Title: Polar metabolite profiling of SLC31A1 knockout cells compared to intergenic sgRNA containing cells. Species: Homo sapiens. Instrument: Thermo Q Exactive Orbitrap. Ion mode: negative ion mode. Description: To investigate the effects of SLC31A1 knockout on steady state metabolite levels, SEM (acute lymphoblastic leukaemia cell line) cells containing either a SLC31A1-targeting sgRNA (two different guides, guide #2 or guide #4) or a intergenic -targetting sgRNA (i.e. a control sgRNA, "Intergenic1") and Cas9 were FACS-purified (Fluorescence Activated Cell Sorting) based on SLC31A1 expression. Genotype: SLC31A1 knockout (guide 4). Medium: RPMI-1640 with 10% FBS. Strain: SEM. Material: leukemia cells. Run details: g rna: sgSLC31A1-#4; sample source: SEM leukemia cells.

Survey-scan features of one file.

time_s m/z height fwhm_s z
1114 504.756 2.0e5 24 -
1115 95.986 2.2e6 19 1
1115 160.950 1.6e6 21 -
1115 236.861 1.6e6 14 1
1115 72.970 1.4e6 20 -
1115 276.854 1.1e6 14 1
1115 342.826 8.5e5 18 1
1115 198.905 7.2e5 16 -
1115 398.792 3.9e5 16 -
1115 464.764 3.8e5 21 1
1116 154.916 5.6e5 16 -
1116 358.800 4.6e5 16 1
1117 480.738 2.5e5 14 -
1117 292.828 2.4e5 13 -
1117 414.766 1.7e5 14 -
1124 156.909 2.3e5 33 -
1126 162.960 1.6e6 5 -
1126 228.932 7.8e5 5 -
1126 472.808 1.8e5 21 -
1126 294.904 1.7e5 5 -
1126 334.897 1.6e5 4 -
1133 416.842 2.5e5 21 -
1142 350.871 2.7e5 29 -
1147 334.897 1.7e5 31 -
1148 127.999 2.5e5 11 1
1157 127.999 2.5e5 37 -
1158 80.965 2.4e5 23 -
1166 96.977 1.9e5 12 -
1187 80.965 2.6e5 26 -
1193 128.035 3.5e5 49 -
